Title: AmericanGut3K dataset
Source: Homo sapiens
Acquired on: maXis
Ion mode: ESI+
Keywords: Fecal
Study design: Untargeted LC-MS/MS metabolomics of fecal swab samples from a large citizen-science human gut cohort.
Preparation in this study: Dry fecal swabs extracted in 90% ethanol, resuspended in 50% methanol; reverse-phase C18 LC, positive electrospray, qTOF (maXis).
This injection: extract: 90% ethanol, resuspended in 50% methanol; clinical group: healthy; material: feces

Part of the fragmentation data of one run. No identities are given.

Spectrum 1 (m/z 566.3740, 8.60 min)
146.0487 (3), 159.1996 (4), 165.1614 (3), 175.1298 (3), 199.1322 (3), 227.2011 (24), 228.2055 (5), 233.1752 (4), 271.1975 (3), 282.2812 (6), 283.2634 (3), 307.3155 (3), 310.3197 (12), 327.3492 (5), 385.7453 (4), 510.4888 (3), 545.4830 (3), 563.3885 (3), 563.8890 (13), 564.3830 (3), 564.5248 (4), 566.3722 (100)

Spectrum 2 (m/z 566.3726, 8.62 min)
85.0997 (5), 123.1231 (5), 131.0735 (3), 165.0918 (5), 173.0978 (3), 175.1306 (7), 213.9924 (3), 220.9543 (4), 222.1404 (3), 227.2024 (20), 229.9836 (4), 282.2795 (9), 284.2479 (4), 304.1776 (4), 310.3068 (20), 441.3760 (3), 510.3158 (4), 521.2280 (4), 542.3724 (5), 563.3640 (8), 564.3760 (6), 566.3730 (100)

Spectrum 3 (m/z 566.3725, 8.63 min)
89.0583 (5), 117.0937 (4), 133.0869 (3), 153.1002 (5), 163.1062 (4), 166.1277 (5), 175.1335 (3), 181.1211 (4), 182.1456 (6), 189.1443 (4), 190.0598 (6), 196.1375 (5), 215.1041 (4), 227.2039 (10), 282.2809 (26), 310.3014 (6), 315.2540 (4), 369.2267 (4), 424.4902 (4), 500.8638 (5), 563.3739 (6), 566.3766 (100)

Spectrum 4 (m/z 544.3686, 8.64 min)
81.0324 (11), 89.0582 (7), 97.1005 (8), 117.0567 (7), 117.0934 (32), 155.1854 (7), 160.1010 (8), 186.1284 (9), 199.1722 (8), 227.2031 (25), 228.2057 (12), 244.1747 (9), 253.8642 (9), 267.1754 (9), 288.1500 (6), 351.2244 (8), 380.2465 (6), 467.2513 (6), 473.7332 (7), 495.7341 (12), 541.8378 (9), 544.3618 (100)

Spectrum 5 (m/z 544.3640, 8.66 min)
81.0338 (7), 117.0900 (8), 157.1191 (5), 165.0890 (10), 177.1125 (4), 183.1841 (8), 215.1348 (5), 219.1619 (5), 221.1662 (5), 227.2002 (9), 228.2047 (6), 229.1484 (5), 231.0757 (7), 244.1687 (9), 261.1661 (6), 284.2602 (4), 291.0634 (6), 381.2493 (6), 474.2840 (9), 542.3997 (9), 542.8620 (5), 544.3566 (100)

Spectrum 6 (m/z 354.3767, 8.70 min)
89.0594 (7), 103.0870 (13), 126.0645 (9), 137.1291 (9), 151.1098 (10), 189.0797 (8), 193.1030 (6), 211.0372 (9), 214.0903 (10), 266.2249 (9), 268.2584 (10), 284.3014 (8), 285.2988 (12), 285.7999 (8), 310.3071 (9), 321.3085 (7), 335.3122 (7), 342.2153 (8), 351.8126 (12), 352.1285 (9), 352.3252 (6), 354.3720 (100)

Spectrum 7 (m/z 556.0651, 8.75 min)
81.0312 (46), 87.0445 (11), 88.0491 (7), 101.0973 (9), 115.0767 (7), 117.0935 (27), 173.1199 (8), 175.1363 (24), 186.1214 (22), 187.1271 (9), 190.9035 (8), 196.1976 (7), 198.1556 (7), 199.9095 (7), 215.1450 (36), 233.1746 (19), 282.2719 (12), 301.2050 (7), 553.4072 (100), 554.3607 (10), 554.4056 (23), 554.5145 (8)

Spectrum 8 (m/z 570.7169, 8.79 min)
97.1017 (8), 115.0729 (7), 117.0915 (11), 160.1131 (7), 163.0383 (6), 200.1208 (8), 213.1657 (8), 227.1987 (7), 233.1733 (6), 269.1182 (8), 273.1902 (10), 311.2939 (10), 311.9592 (6), 344.2281 (8), 367.2554 (7), 368.7114 (6), 428.0039 (6), 568.4888 (8), 568.5794 (7), 568.7440 (9), 568.9456 (8), 570.7220 (100)

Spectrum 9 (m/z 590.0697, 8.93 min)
81.0305 (13), 87.0457 (7), 89.0599 (7), 115.1096 (8), 117.0918 (19), 151.0973 (8), 172.1176 (7), 212.0513 (7), 273.1791 (9), 301.2155 (8), 308.2815 (8), 309.3245 (9), 310.3140 (23), 351.2260 (8), 363.1561 (8), 427.1757 (8), 559.0179 (13), 561.3651 (7), 586.3364 (8), 586.4153 (8), 587.5557 (12), 590.0670 (100)

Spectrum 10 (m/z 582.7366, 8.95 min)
81.0317 (11), 98.9843 (16), 117.0904 (100), 186.1256 (18), 215.1452 (22), 244.1667 (19), 247.8233 (18), 273.1798 (21), 280.2659 (12), 282.2800 (12), 291.2138 (17), 302.1989 (11), 331.2455 (12), 390.2567 (14), 429.2867 (10), 435.3607 (18), 476.3589 (12), 525.1777 (11), 558.0153 (18), 579.1930 (12), 579.2523 (16), 580.2535 (17)

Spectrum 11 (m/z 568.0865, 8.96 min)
99.0795 (12), 108.0845 (18), 115.0779 (16), 117.0900 (90), 146.1091 (26), 163.0776 (13), 166.1255 (19), 173.1241 (16), 175.1329 (56), 204.1512 (12), 233.1771 (22), 282.2825 (38), 283.2783 (19), 310.3113 (100), 311.3165 (35), 312.3262 (14), 327.3335 (14), 349.2582 (21), 407.3018 (14), 565.3725 (15), 565.5590 (54), 566.5706 (51)

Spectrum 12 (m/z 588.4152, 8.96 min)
81.0300 (21), 103.0413 (20), 124.0061 (22), 146.1027 (20), 157.1051 (38), 169.0993 (26), 175.1277 (37), 186.1232 (35), 233.1719 (23), 247.8256 (23), 267.0037 (23), 267.9442 (37), 310.3106 (39), 413.9731 (27), 429.2744 (32), 429.7747 (21), 455.9851 (27), 457.2850 (20), 458.8148 (25), 558.0145 (42), 560.0353 (20), 586.0464 (100)

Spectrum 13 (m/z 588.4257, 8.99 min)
117.0860 (24), 125.0804 (16), 175.1351 (30), 187.1312 (15), 189.0174 (13), 199.1684 (13), 215.1431 (22), 244.1645 (15), 247.8368 (37), 254.0544 (28), 267.1795 (31), 273.1897 (21), 281.7043 (20), 352.2571 (16), 476.1919 (20), 476.9995 (15), 494.8151 (17), 558.0121 (48), 582.4434 (22), 585.3345 (20), 586.0484 (100), 586.4462 (21)

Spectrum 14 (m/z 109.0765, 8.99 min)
99.9462 (6), 109.0756 (100)

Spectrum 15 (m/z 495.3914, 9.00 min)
82.9775 (3), 83.0598 (4), 98.9839 (100), 111.1143 (3), 116.9962 (3), 238.2463 (3), 243.2559 (4), 267.1728 (18), 268.1720 (4), 269.1719 (4), 284.8119 (3), 329.1486 (4), 384.1190 (4), 415.1977 (4), 433.3638 (3), 435.3569 (18), 436.3638 (10), 457.3492 (10), 458.3486 (3), 475.3690 (5), 493.4371 (4), 495.3845 (6)

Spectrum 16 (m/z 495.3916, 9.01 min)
87.0411 (2), 98.9832 (100), 123.0912 (4), 146.0909 (3), 155.0111 (2), 267.1777 (16), 268.1705 (4), 271.2295 (3), 297.2715 (3), 306.1145 (3), 344.2425 (3), 431.3459 (4), 435.3632 (7), 436.3660 (11), 437.3777 (3), 437.8659 (3), 449.2600 (3), 453.3173 (3), 457.3198 (4), 458.3359 (3), 463.4145 (3), 493.4588 (5)

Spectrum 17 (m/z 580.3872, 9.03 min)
81.0315 (11), 81.0720 (9), 99.0855 (15), 108.0884 (12), 117.0929 (13), 214.1435 (9), 219.9450 (13), 227.2005 (19), 228.8146 (10), 235.0824 (11), 255.2277 (14), 273.1676 (9), 282.2825 (23), 302.2147 (9), 309.2117 (9), 438.2834 (10), 458.3091 (9), 493.3174 (13), 561.4890 (10), 563.3677 (11), 565.1334 (9), 580.3846 (100)

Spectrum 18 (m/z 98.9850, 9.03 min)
80.9518 (5), 82.0640 (6), 98.9843 (100)

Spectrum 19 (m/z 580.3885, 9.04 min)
81.0359 (8), 98.9828 (13), 101.0689 (4), 117.0905 (6), 139.1108 (5), 157.1183 (4), 186.1251 (4), 227.8123 (4), 247.8247 (5), 255.2356 (6), 256.2435 (5), 273.1821 (6), 282.2798 (11), 283.2835 (4), 298.3034 (4), 324.2914 (9), 338.9737 (5), 386.7981 (4), 459.3236 (4), 535.5223 (10), 578.4086 (5), 580.3896 (100)

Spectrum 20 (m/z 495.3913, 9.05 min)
94.0646 (4), 98.9481 (8), 98.9839 (100), 116.9952 (10), 119.0857 (5), 145.0824 (4), 197.0829 (5), 239.1547 (5), 248.2048 (4), 267.1809 (14), 291.2168 (4), 302.8214 (6), 328.0228 (4), 337.2036 (4), 356.2424 (4), 407.4182 (5), 435.3638 (24), 436.3674 (8), 457.3494 (15), 458.3359 (4), 475.3970 (5), 493.5415 (8)

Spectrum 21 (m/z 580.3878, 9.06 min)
81.0336 (9), 98.9839 (7), 157.1169 (8), 171.0992 (7), 175.1315 (18), 186.1234 (10), 189.0789 (7), 239.9932 (6), 255.2325 (10), 273.1934 (10), 280.2591 (9), 282.2841 (17), 287.2464 (7), 299.2945 (6), 310.3091 (18), 323.3026 (10), 324.3230 (7), 325.2990 (9), 409.7714 (8), 577.4687 (7), 577.9100 (13), 580.3905 (100)

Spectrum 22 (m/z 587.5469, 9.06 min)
83.0835 (13), 117.0906 (6), 135.1183 (12), 171.1375 (9), 175.1371 (8), 183.9278 (9), 215.1438 (8), 234.1848 (7), 287.9424 (9), 291.2188 (14), 309.9548 (7), 319.2138 (7), 383.2571 (10), 419.1158 (9), 469.8564 (7), 475.9924 (11), 531.2462 (9), 558.0266 (21), 568.3284 (9), 585.4705 (12), 586.0458 (25), 587.5477 (100)

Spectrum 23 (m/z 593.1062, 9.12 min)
87.0420 (10), 99.0834 (11), 117.0902 (100), 157.1038 (17), 175.1367 (40), 186.1245 (52), 215.1456 (38), 227.1956 (11), 233.0753 (10), 233.1750 (60), 253.8447 (11), 309.3206 (11), 310.3116 (28), 311.3152 (13), 430.2996 (12), 445.2832 (11), 487.3231 (10), 496.3617 (11), 576.5684 (12), 590.0640 (11), 590.7327 (12), 591.4143 (16)

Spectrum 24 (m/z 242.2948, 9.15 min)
85.0098 (30), 85.1007 (100), 148.0741 (19), 204.8851 (19)

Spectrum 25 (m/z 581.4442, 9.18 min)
98.9833 (7), 133.0925 (4), 137.0986 (4), 152.0850 (4), 166.0947 (3), 208.8692 (5), 254.3121 (5), 281.1796 (5), 283.2799 (3), 288.9339 (4), 296.2537 (5), 297.2655 (4), 309.3284 (6), 323.3100 (4), 331.2423 (5), 540.8609 (3), 565.0669 (4), 565.9467 (4), 579.2455 (4), 579.4283 (6), 579.5500 (13), 581.4366 (100)

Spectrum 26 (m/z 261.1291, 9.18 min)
148.0865 (5), 152.0974 (6), 153.0665 (3), 175.0682 (4), 211.8613 (6), 217.0860 (4), 218.0790 (6), 235.8977 (3), 261.1297 (100)

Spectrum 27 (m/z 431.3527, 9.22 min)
95.0870 (3), 97.0645 (4), 98.9842 (100), 165.0588 (4), 165.0900 (12), 167.0715 (15), 178.0917 (3), 179.0707 (4), 193.0705 (4), 207.0783 (4), 217.1217 (4), 231.1747 (4), 247.0771 (5), 267.1764 (4), 287.1422 (4), 301.2057 (4), 318.2541 (5), 413.3357 (3), 429.2393 (6), 429.2851 (7), 429.3763 (10), 431.3545 (51)

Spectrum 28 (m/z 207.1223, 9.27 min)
83.0614 (10), 84.0621 (6), 108.0873 (8), 124.0852 (11), 125.0928 (5), 148.0870 (32), 150.0669 (12), 162.0512 (8), 164.0818 (9), 165.1136 (76), 166.1024 (22), 167.0837 (7), 167.1178 (10), 207.1254 (100)

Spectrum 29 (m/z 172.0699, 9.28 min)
118.0621 (7), 130.0616 (100), 131.0643 (12), 133.0612 (7), 158.0706 (5), 172.0707 (36)

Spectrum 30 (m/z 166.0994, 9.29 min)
83.0605 (4), 84.0436 (7), 85.0382 (2), 107.0590 (2), 123.0945 (2), 123.1141 (2), 124.0873 (80), 125.0719 (5), 126.0740 (2), 137.9501 (2), 138.1039 (2), 148.0664 (2), 148.0851 (5), 150.0704 (4), 166.0972 (100)
